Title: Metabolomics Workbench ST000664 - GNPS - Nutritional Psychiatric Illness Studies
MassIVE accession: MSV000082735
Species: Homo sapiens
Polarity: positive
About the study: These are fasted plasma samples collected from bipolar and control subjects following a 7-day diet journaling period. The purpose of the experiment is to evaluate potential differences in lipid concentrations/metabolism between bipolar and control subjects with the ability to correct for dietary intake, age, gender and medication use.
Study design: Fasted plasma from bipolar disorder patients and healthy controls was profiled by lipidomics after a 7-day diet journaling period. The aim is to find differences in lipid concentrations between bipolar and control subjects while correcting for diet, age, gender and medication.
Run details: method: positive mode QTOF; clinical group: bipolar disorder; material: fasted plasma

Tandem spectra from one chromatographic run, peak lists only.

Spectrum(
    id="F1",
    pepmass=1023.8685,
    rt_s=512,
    m_z=[184.0712,427.3306,725.0969,725.5961,726.0823,726.1076,828.6758,829.7033,902.6990,1023.8688],
    relInt=[2.9,2.4,3.1,100.0,2.4,6.0,6.4,34.0,4.7,43.8]
)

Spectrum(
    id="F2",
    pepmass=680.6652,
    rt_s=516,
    m_z=[59.0627,236.2399,369.3549,381.2989,383.3189,407.3189,427.0168,495.2654,551.3254,575.4956,604.5994,607.3881,622.6075,662.6456,663.4547,680.6653],
    relInt=[14.4,0.5,0.6,0.6,1.3,0.7,0.5,2.0,3.0,0.9,3.8,3.7,0.8,0.9,15.4,100.0]
)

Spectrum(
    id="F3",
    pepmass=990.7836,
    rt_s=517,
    m_z=[282.2792,310.3105,368.2600,393.2983,393.3256,394.2935,583.4848,583.5094,603.0266,611.5381,620.5279,645.5450,704.5640,708.5204,722.5168,750.5311,796.6230,796.6492,797.0583,837.6878,909.5018,930.6331,930.6631,955.6295,990.7823],
    relInt=[51.0,14.0,1.4,1.2,1.2,1.5,1.3,3.3,4.2,29.7,1.9,3.7,1.2,1.2,7.5,2.7,2.7,2.5,3.9,1.7,1.8,6.6,3.3,1.8,100.0]
)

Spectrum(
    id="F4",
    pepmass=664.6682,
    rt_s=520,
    m_z=[59.0624,266.2866,267.2838,278.2843,279.2861,280.2911,297.2990,369.3489,496.2658,606.6165,608.4077,628.6183,628.6419,629.5345,629.5601,644.6242,646.6400,647.5383,647.5768,664.6703],
    relInt=[14.1,0.6,0.7,3.0,4.8,1.5,0.7,0.7,0.9,2.4,0.5,1.5,1.1,2.6,0.7,0.7,24.9,2.7,0.5,100.0]
)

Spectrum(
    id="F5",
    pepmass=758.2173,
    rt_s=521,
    m_z=[147.0655,184.0730,207.0321,221.0832,267.0029,281.0521,299.0622,326.9648,341.0190,355.0706,359.0312,415.0385,429.0887,503.1067,698.4917,758.2223],
    relInt=[1.0,34.9,0.8,2.9,0.8,12.1,2.1,1.3,5.9,4.3,1.1,5.6,8.4,12.3,1.5,100.0]
)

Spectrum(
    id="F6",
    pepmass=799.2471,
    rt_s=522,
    m_z=[184.0722,217.0176,393.0340,411.0471,587.0624,605.0761,799.2485],
    relInt=[4.4,53.6,2.4,100.0,4.4,35.6,18.5]
)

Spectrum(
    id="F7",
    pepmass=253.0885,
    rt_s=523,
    m_z=[59.0628,88.9381,114.9526,116.9684,134.9789,152.9885,195.0365,253.0898],
    relInt=[47.6,2.8,2.3,73.0,5.3,2.8,100.0,13.5]
)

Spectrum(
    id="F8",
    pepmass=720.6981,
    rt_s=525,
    m_z=[59.0629,184.0724,278.2903,317.2125,327.2974,369.3525,579.5344,579.5795,635.5469,635.5629,644.6376,660.6036,662.6459,703.5494,718.3780,720.6984],
    relInt=[10.4,3.1,0.9,0.5,0.6,2.9,11.7,0.6,1.9,0.6,3.3,0.5,0.7,0.6,0.9,100.0]
)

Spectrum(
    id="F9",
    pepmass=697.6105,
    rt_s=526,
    m_z=[59.0627,60.0653,100.1123,135.1178,161.1324,243.2081,257.2337,264.2684,293.2086,294.2188,311.2188,311.2410,312.2300,341.3032,369.3532,370.3566,413.3365,580.5350,582.5204,582.5472,582.5792,618.6242,621.6292,652.6598,680.5157,680.5604,680.5863,697.6057],
    relInt=[17.1,0.8,1.0,1.1,1.1,1.2,1.2,1.0,3.7,3.3,1.9,1.4,3.7,1.5,20.3,30.1,1.9,4.2,3.2,4.8,2.3,5.4,0.9,0.9,0.9,3.4,2.0,100.0]
)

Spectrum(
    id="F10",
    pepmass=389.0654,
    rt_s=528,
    m_z=[116.9680,134.9795,195.0367,371.0582,389.0695],
    relInt=[24.7,4.6,100.0,17.0,4.8]
)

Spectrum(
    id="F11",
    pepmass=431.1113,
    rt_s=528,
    m_z=[116.9679,134.9784,165.0959,195.0357,237.0831,431.1117],
    relInt=[13.4,4.0,2.3,67.1,100.0,9.8]
)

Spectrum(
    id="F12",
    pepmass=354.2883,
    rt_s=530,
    m_z=[57.0742,59.0511,59.0626,87.0448,89.0602,95.0858,101.0971,103.0753,107.0706,119.0648,148.8884,163.1315,175.1330,221.0989,233.9894,273.2581,294.0135,319.2285,336.2035,337.2044,337.2887,354.2900],
    relInt=[3.5,9.3,1.2,6.6,1.4,1.5,4.6,40.5,1.6,4.2,4.2,6.8,18.5,4.6,3.5,1.3,2.6,12.3,1.4,4.2,1.4,100.0]
)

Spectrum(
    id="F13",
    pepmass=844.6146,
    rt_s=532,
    m_z=[59.0625,116.9658,184.0728,185.0771,195.0352,217.0210,218.0219,607.5531,632.6434,649.5764,650.5625,664.5334,723.5327,724.5467,784.5721,784.6005,786.5975,786.6528,826.7356],
    relInt=[4.1,4.7,71.2,4.6,73.6,19.4,4.4,5.4,4.8,8.4,23.3,5.7,3.4,10.2,5.3,6.1,100.0,7.8,3.6]
)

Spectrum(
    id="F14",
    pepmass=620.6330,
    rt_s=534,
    m_z=[195.0367,265.2668,266.2834,284.2931,354.3727,525.2212,602.6244,603.5770,620.6302],
    relInt=[0.5,0.6,20.2,3.9,9.3,0.8,21.4,0.7,100.0]
)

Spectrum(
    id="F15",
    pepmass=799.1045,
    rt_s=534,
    m_z=[184.0737,217.0183,393.0318,411.0474,587.0498,605.0741,739.5230,740.5212,781.0797,799.1012],
    relInt=[4.5,61.0,2.1,100.0,9.3,32.5,2.6,2.6,4.8,11.1]
)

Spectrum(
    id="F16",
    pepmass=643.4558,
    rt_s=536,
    m_z=[267.2690,268.2726,341.3051,342.3089,606.6208,607.5662,608.5679,609.6068,609.8315,609.9744,610.1864,610.3776,610.5632,626.5805],
    relInt=[4.7,3.7,41.3,39.6,5.8,25.4,100.0,6.5,2.2,6.3,10.8,8.3,5.6,6.6]
)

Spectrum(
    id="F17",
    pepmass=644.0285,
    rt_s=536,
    m_z=[341.3065,342.3103,343.3124,606.6221,607.5673,608.5686,609.5771,626.5789],
    relInt=[29.2,33.8,2.5,2.0,4.5,100.0,31.2,3.9]
)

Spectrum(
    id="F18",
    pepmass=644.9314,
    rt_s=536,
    m_z=[341.3062,342.3099,343.3129,607.5684,608.5709,609.5716,627.5839],
    relInt=[12.1,21.6,15.6,7.3,6.2,100.0,4.1]
)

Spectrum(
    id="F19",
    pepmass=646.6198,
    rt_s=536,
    m_z=[342.3088,343.3122,344.3146,345.3181,609.5718,610.5750,611.5783,629.5796,646.6182],
    relInt=[4.6,7.6,6.1,2.7,12.4,5.7,100.0,2.3,10.7]
)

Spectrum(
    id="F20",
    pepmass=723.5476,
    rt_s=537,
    m_z=[323.2254,341.2374,379.2548,397.2618,663.5220,681.5311,706.5031,723.5452],
    relInt=[23.2,6.4,2.6,1.5,37.8,2.0,7.0,100.0]
)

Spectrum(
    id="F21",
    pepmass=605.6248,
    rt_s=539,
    m_z=[137.1295,195.0439,217.0184,218.0201,237.0892,265.2685,279.1054,411.0523,411.0716,411.3008,412.0545,587.5806,587.5957,588.3403,588.3796,588.4369],
    relInt=[2.3,9.7,100.0,13.9,2.3,4.0,2.5,49.2,7.0,3.0,17.1,4.8,2.4,2.4,3.6,3.6]
)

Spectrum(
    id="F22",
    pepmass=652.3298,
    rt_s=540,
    m_z=[253.2717,264.2687,265.2721,266.2753,282.2792,283.2826,604.6318,616.6304,632.6336,633.6379,634.6411],
    relInt=[2.0,23.0,27.2,8.6,3.0,3.8,2.5,9.8,2.7,14.6,100.0]
)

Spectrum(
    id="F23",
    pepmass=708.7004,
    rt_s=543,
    m_z=[59.0627,264.2687,385.3475,409.3323,411.3492,435.3527,437.3613,463.3741,549.4907,575.5023,593.5135,603.5378,632.6379,648.5576,649.5594,650.6379,708.6982],
    relInt=[12.4,1.2,0.5,2.0,1.0,1.4,0.5,0.6,2.2,0.6,0.5,1.2,3.9,1.3,1.3,1.8,100.0]
)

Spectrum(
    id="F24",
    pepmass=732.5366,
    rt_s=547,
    m_z=[107.9669,184.0741,329.2420,647.5590,650.5689,670.5423,715.5898,732.5392],
    relInt=[2.3,5.2,2.5,100.0,2.1,8.2,4.0,94.2]
)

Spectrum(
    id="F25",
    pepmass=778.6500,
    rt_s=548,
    m_z=[193.0186,209.0092,221.0482,237.0433,239.0569,461.2966,473.3300,489.3323,491.3395,547.4727,549.4950,575.5119,577.5289,647.5474,725.5900,725.6224,731.5869,743.6216,761.6325,778.6600],
    relInt=[2.5,2.3,13.2,6.8,2.5,5.3,19.5,2.8,13.4,5.0,3.1,2.0,2.6,2.1,2.1,3.8,3.6,93.1,22.6,100.0]
)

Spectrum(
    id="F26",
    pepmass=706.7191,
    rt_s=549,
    m_z=[59.0622,80.9490,135.1147,147.1206,184.0718,282.3087,303.2356,339.2905,367.3305,367.3549,369.3527,384.3324,385.3440,407.3514,591.5798,629.5333,631.0049,647.5572,648.4623,648.5385,648.5608,648.6294,671.5845,688.6506,688.6910,689.5845,689.6074,706.7215],
    relInt=[14.4,2.4,1.2,1.2,6.3,1.2,1.7,2.7,2.7,1.3,22.1,1.7,5.2,4.2,1.4,2.9,1.2,49.0,1.1,1.6,11.1,1.1,12.0,1.1,1.5,5.9,4.2,100.0]
)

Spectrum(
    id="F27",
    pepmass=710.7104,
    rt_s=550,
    m_z=[59.0628,264.2655,411.3466,437.3607,439.3748,465.4015,467.4185,493.4286,521.4534,622.6447,634.6418,647.6522,652.6556,652.6758,665.6608,693.5222,710.7122],
    relInt=[10.5,0.6,1.0,0.6,0.6,0.8,0.6,3.4,3.1,0.6,1.1,2.8,1.6,0.9,1.6,0.6,100.0]
)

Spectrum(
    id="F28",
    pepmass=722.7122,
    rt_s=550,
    m_z=[59.0625,264.2712,521.4520,607.5682,623.6501,628.6459,646.6514,664.6558,704.6877,705.5047,722.7144],
    relInt=[12.6,0.6,0.6,1.9,1.1,0.5,3.8,0.7,1.8,2.4,100.0]
)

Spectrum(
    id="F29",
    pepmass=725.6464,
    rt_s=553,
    m_z=[59.0626,100.1130,542.4881,649.6456,665.5252,666.4800,667.6707,725.6406],
    relInt=[15.5,2.6,1.3,0.7,1.0,2.6,0.5,100.0]
)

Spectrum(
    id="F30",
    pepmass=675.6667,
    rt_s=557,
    m_z=[281.2842,360.3517,638.5785,640.6265,641.6940,641.9240,642.0704,642.2875,642.4841,642.6727,642.8850,658.6394,675.6619],
    relInt=[2.9,44.3,5.1,100.0,5.5,2.4,5.4,10.3,7.2,5.3,2.5,7.0,14.4]
)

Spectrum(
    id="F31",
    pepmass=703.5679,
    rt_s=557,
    m_z=[184.0731,343.2540,344.2666,370.3538,640.6240,680.6266,685.5558,703.5726],
    relInt=[20.7,1.7,1.2,1.4,2.1,22.9,1.5,100.0]
)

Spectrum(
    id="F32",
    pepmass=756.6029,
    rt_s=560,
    m_z=[100.1115,184.0714,337.2429,355.2514,360.3536,397.2954,696.5865,714.6071,756.6072],
    relInt=[1.0,1.4,13.8,3.2,0.9,2.0,31.2,1.2,100.0]
)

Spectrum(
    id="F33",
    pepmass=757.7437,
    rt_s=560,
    m_z=[83.0865,100.1125,184.0719,337.2405,338.2477,355.2566,397.2816,416.2980,675.5884,697.5892,757.7441],
    relInt=[2.1,31.9,1.2,5.4,5.2,1.5,0.9,1.0,42.9,17.8,100.0]
)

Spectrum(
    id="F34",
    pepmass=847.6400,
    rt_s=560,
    m_z=[116.9684,195.0363,680.6245,787.5977,847.6354],
    relInt=[4.4,100.0,4.5,2.6,52.3]
)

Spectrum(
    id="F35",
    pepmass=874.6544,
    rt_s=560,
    m_z=[217.0178,680.6210,874.6534],
    relInt=[47.7,100.0,85.8]
)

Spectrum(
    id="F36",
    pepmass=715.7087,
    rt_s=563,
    m_z=[59.0622,165.0907,445.2040],
    relInt=[100.0,2.8,2.6]
)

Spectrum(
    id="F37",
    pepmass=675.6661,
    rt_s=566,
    m_z=[360.3533,640.6288,658.6397,675.6644],
    relInt=[17.6,100.0,2.1,6.5]
)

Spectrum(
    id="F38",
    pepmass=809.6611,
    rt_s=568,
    m_z=[184.0737,379.2819,381.2978,451.3552,452.3614,453.3702,626.5220,626.5827,750.5173,750.5726,809.6613],
    relInt=[1.5,4.8,6.7,2.8,2.3,10.2,0.8,1.5,1.1,3.0,100.0]
)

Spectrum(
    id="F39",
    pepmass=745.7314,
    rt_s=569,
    m_z=[59.0622,83.0607,184.0769,663.5637,687.5702,691.7491,743.2882,745.7260],
    relInt=[16.9,1.5,5.3,2.9,1.8,1.2,2.5,100.0]
)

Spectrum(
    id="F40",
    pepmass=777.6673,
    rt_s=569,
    m_z=[59.0642,184.0721,477.3981,479.4149,479.4338,480.4133,495.4999,504.3989,504.4179,505.4153,506.4274,519.4356,534.4614,534.4827,574.4761,576.5126,588.5034,590.5400,602.5080,660.6724,717.4630,717.5953,718.5938,746.2791,759.7197,759.7615,760.6692,777.6755],
    relInt=[5.7,2.5,2.5,2.0,1.5,6.6,1.5,0.5,0.5,1.0,11.0,1.6,0.5,1.0,2.2,0.5,0.8,1.1,6.1,6.4,2.4,1.2,2.4,0.6,3.8,8.4,3.1,100.0]
)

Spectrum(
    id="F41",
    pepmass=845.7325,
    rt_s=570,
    m_z=[429.3734,487.4259,787.6078,845.7247],
    relInt=[100.0,4.6,4.6,29.3]
)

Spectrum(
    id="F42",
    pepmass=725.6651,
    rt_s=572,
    m_z=[59.0625,100.1147,325.3175,335.1299,426.3642,441.4193,451.3646,452.3817,469.3600,523.4738,524.4847,542.4839,542.5053,552.5095,610.5059,666.4651,666.4891,707.7058,725.6639],
    relInt=[13.5,0.8,1.1,0.9,0.8,1.1,0.5,1.9,2.5,0.6,2.0,1.5,3.1,0.9,0.9,1.5,4.7,4.8,100.0]
)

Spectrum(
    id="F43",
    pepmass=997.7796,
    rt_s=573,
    m_z=[167.0700,289.2888,307.2991,403.3568,417.3685,427.3586,429.3732,430.3787,445.3677,446.3754,485.4050,488.4376,503.4211,504.4305,939.7322,997.7798],
    relInt=[3.3,3.1,2.3,2.7,2.0,3.3,37.6,9.3,81.2,16.9,2.5,5.7,13.1,1.9,2.3,100.0]
)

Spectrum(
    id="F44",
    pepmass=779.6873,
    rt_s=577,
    m_z=[59.0622,209.0139,221.0472,222.0474,237.0419,238.0430,323.2252,379.2856,462.2877,473.3383,474.3323,480.3080,480.4002,491.3344,491.4081,492.3447,576.4978,577.5120,578.5223,719.5785,719.6144,726.6214,743.4427,744.6235,761.6705,761.7525,762.6360,779.6808],
    relInt=[9.1,1.9,3.2,1.9,2.0,1.6,2.4,2.6,1.4,2.4,5.5,2.1,1.1,1.0,0.7,3.4,1.2,1.3,1.0,7.2,0.8,2.6,1.8,31.3,0.8,2.1,6.4,100.0]
)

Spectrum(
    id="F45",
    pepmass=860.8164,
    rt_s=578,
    m_z=[59.0620,184.0709,195.0357,561.4518,563.4595,573.4846,575.5031,601.5160,603.5283,624.6248,843.7070,860.8146],
    relInt=[2.4,2.1,2.5,2.9,2.6,14.4,4.7,100.0,2.0,2.7,4.4,48.7]
)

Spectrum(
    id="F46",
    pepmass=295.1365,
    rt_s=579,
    m_z=[114.9534,116.9686,134.9787,152.9884,195.0365,237.0835,295.1358],
    relInt=[2.1,51.3,5.9,2.4,85.5,100.0,2.8]
)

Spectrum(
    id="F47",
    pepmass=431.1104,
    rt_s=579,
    m_z=[116.9674,134.9785,195.0365,237.0834,431.1121],
    relInt=[14.4,3.1,63.3,100.0,9.5]
)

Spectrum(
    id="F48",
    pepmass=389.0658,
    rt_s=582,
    m_z=[116.9682,134.9780,195.0367,371.0542,389.0664],
    relInt=[26.1,4.0,100.0,22.9,6.0]
)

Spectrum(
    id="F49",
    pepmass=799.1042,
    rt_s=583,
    m_z=[217.0181,393.0382,411.0468,587.0695,605.0758,799.1042],
    relInt=[55.8,3.0,100.0,4.2,31.6,20.4]
)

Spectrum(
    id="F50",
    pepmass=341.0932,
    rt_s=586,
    m_z=[57.0744,59.0615,91.0541,146.0619,152.0573,165.0721,167.0868,171.0539,185.0877,215.0257,229.0414,247.0500,251.0389,259.0658,265.0587,296.0780,304.9037],
    relInt=[5.8,26.4,7.3,4.6,20.4,49.0,13.1,48.7,6.9,7.2,19.2,24.0,12.1,100.0,45.5,13.1,8.9]
)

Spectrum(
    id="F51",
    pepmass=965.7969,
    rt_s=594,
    m_z=[217.0143,307.2985,429.3730,430.3797,445.3691,446.3727,503.4178,771.6451,965.7873],
    relInt=[3.8,2.0,90.2,6.1,23.5,2.3,3.6,25.8,100.0]
)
